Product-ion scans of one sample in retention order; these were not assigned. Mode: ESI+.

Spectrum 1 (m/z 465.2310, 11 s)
{89.0600, 7}|{208.8828, 12}|{226.8942, 35}|{236.8782, 28}|{254.8886, 22}|
{254.9156, 7}|{264.8730, 100}|{282.8836, 61}|{298.8217, 12}|{308.8070, 50}|
{314.8172, 23}|{318.7916, 30}|{326.8182, 28}|{330.8140, 8}|{334.8057, 9}|
{336.8029, 76}|{337.8016, 10}|{354.8169, 9}|{380.8185, 8}|{413.8121, 8}|
{420.8083, 20}|{465.2332, 31}

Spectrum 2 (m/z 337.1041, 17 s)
{69.0450, 2}|{118.9428, 2}|{136.9534, 1}|{146.9372, 1}|{149.1749, 1}|
{164.9485, 2}|{200.8819, 2}|{228.8770, 2}|{237.2403, 1}|{246.8874, 5}|
{262.8818, 2}|{272.8667, 6}|{283.7093, 1}|{290.8785, 11}|{337.1045, 100}

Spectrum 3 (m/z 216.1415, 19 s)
{80.9480, 10}|{90.9766, 2}|{92.0526, 13}|{122.0631, 2}|{132.0475, 1}|
{148.9772, 1}|{151.9377, 2}|{176.0655, 1}|{176.1465, 12}|{177.1497, 1}|
{193.0032, 13}|{216.1416, 100}

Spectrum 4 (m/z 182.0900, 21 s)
{72.9375, 7}|{112.9667, 6}|{113.9639, 66}|{116.9720, 62}|{117.9796, 10}|
{118.9674, 67}|{125.9724, 7}|{131.9743, 49}|{139.9879, 100}|{140.9958, 30}|
{141.9590, 9}|{141.9838, 28}|{159.9694, 9}|{182.0901, 93}

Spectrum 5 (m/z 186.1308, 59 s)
{55.9349, 89}|{72.9374, 10}|{73.9452, 13}|{90.9477, 57}|{91.9555, 15}|
{105.9348, 49}|{108.9583, 18}|{113.9637, 22}|{114.9716, 10}|{118.9426, 17}|
{119.9752, 13}|{123.9454, 77}|{125.9610, 16}|{128.9508, 61}|{131.9743, 12}|
{135.9454, 34}|{136.9533, 29}|{146.9614, 56}|{153.9559, 30}|{159.9692, 12}|
{163.9403, 100}|{181.9508, 77}

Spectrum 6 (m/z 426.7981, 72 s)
{65.0238, 4}|{129.0538, 4}|{149.0449, 32}|{167.0554, 100}|{168.0559, 8}|
{179.9996, 5}|{226.8940, 18}|{246.2170, 5}|{298.8218, 8}|{308.8066, 20}|
{314.8200, 6}|{318.7931, 19}|{326.8175, 8}|{335.3297, 5}|{336.8040, 46}|
{339.4214, 5}

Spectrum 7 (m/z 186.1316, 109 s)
{55.9349, 76}|{72.9374, 9}|{73.9452, 11}|{84.9598, 13}|{90.9477, 50}|
{91.9556, 12}|{105.9348, 43}|{108.9583, 14}|{113.9638, 19}|{118.9427, 15}|
{119.9752, 10}|{123.9454, 71}|{125.9610, 15}|{128.9508, 57}|{131.9744, 11}|
{135.9455, 30}|{136.9533, 24}|{146.9614, 52}|{153.9560, 27}|{159.9691, 11}|
{163.9404, 100}|{181.9509, 79}

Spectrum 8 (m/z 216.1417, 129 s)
{80.9480, 1}|{92.0526, 15}|{92.9001, 5}|{117.1162, 1}|{122.0186, 1}|
{122.0630, 2}|{132.0476, 1}|{133.9267, 16}|{151.9377, 57}|{152.9645, 2}|
{157.0264, 4}|{169.9494, 6}|{172.9776, 2}|{174.9539, 6}|{174.9772, 2}|
{176.1467, 14}|{193.0032, 6}|{216.1417, 100}

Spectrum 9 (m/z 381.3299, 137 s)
{69.0448, 3}|{77.0059, 3}|{90.9768, 3}|{129.0479, 27}|{145.0426, 19}|
{185.1527, 5}|{206.1939, 3}|{358.9267, 3}|{363.3178, 4}|{381.3299, 100}

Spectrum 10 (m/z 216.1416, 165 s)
{92.0525, 17}|{151.9270, 4}|{151.9391, 27}|{176.1465, 9}|{216.1417, 100}

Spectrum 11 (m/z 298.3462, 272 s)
{59.4051, 3}|{86.7393, 3}|{87.0441, 12}|{119.4269, 2}|{298.3462, 100}

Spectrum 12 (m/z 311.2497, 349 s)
{90.9765, 5}|{107.9673, 4}|{237.2324, 35}|{238.2355, 3}|{293.2404, 100}|
{294.2421, 13}|{295.2199, 7}|{311.2506, 65}

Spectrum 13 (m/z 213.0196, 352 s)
{62.9293, 2}|{129.0478, 5}|{144.9815, 2}|{145.0427, 9}|{148.9771, 25}|
{162.9927, 100}|{186.0086, 4}|{189.0082, 9}|{190.9875, 2}|{191.0065, 3}|
{191.0239, 10}|{195.1312, 5}|{197.1107, 2}|{213.0196, 51}

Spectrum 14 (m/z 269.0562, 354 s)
{62.9293, 6}|{90.9766, 25}|{103.9553, 6}|{121.9661, 59}|{138.9931, 5}|
{144.9828, 5}|{158.9642, 7}|{162.9928, 13}|{172.9775, 7}|{177.0085, 9}|
{191.0240, 20}|{204.0193, 11}|{205.0166, 36}|{212.0240, 6}|{219.0192, 17}|
{227.0358, 15}|{228.0310, 100}|{229.0341, 10}|{230.0361, 5}|{246.0420, 39}|
{247.0480, 5}|{269.0552, 11}

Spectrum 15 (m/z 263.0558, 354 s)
{57.0704, 5}|{58.0656, 19}|{62.9295, 2}|{103.9553, 8}|{121.9661, 62}|
{138.9929, 3}|{139.9767, 9}|{144.9821, 97}|{145.9854, 2}|{162.9926, 36}|
{181.0033, 100}|{182.0055, 3}|{189.0919, 4}|{190.9985, 5}|{204.0193, 36}|
{222.0122, 2}

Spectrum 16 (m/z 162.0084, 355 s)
{62.9292, 2}|{120.9820, 2}|{121.0759, 4}|{121.9660, 9}|{123.9647, 2}|
{137.9802, 3}|{138.9927, 100}|{139.9771, 4}|{162.0090, 6}

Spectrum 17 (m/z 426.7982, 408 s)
{69.9248, 5}|{71.0625, 4}|{79.9806, 4}|{149.0447, 20}|{167.0555, 100}|
{168.0552, 12}|{226.8951, 7}|{308.8083, 11}|{318.7924, 21}|{318.8312, 5}|
{336.8004, 38}

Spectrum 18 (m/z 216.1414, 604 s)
{92.0528, 14}|{133.9263, 13}|{147.0398, 4}|{151.9377, 50}|{152.9642, 2}|
{169.9484, 2}|{172.9771, 3}|{174.9533, 2}|{174.9765, 3}|{176.1463, 15}|
{192.9869, 2}|{193.0027, 2}|{197.1272, 2}|{198.1853, 2}|{216.1414, 100}

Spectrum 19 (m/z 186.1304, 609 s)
{55.9349, 86}|{84.9598, 50}|{90.9477, 55}|{105.9348, 47}|{113.9636, 26}|
{116.9521, 24}|{116.9720, 20}|{117.9798, 40}|{118.9674, 52}|{119.9752, 88}|
{121.9662, 28}|{123.9454, 67}|{128.9507, 57}|{134.9621, 23}|{135.9453, 30}|
{136.9531, 22}|{146.9614, 55}|{153.9561, 25}|{163.1148, 20}|{163.9403, 100}|
{163.9642, 27}|{181.9508, 72}

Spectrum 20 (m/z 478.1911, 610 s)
{93.9118, 7}|{155.9747, 24}|{177.0257, 6}|{177.0412, 6}|{374.8116, 6}|
{381.1144, 100}|{382.1174, 8}|{455.1741, 30}

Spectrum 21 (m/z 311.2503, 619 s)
{152.0768, 2}|{293.2402, 100}|{294.2428, 11}|{295.2199, 3}|{311.2505, 21}

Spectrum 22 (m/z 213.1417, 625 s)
{88.0757, 5}|{89.9066, 4}|{90.9032, 8}|{129.0482, 4}|{130.9326, 5}|
{131.9298, 26}|{145.0426, 7}|{148.9436, 23}|{148.9683, 3}|{148.9787, 5}|
{149.9404, 100}|{162.9928, 11}|{166.9545, 4}|{167.9505, 8}|{172.9563, 8}|
{195.1309, 5}|{213.1418, 21}

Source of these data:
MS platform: Q Exactive
Study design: NIST SRM-1950 human plasma reference material was extracted with 80% ethanol and run on five different C18 UHPLC columns with a Q-Exactive. The design compares column chemistry and particle size across a serial dilution series.
Run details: method: Kinetex 1.7 um C18; run type: blank
Study: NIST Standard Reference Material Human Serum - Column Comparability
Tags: GNPS, NIST, Serum, Chromatography
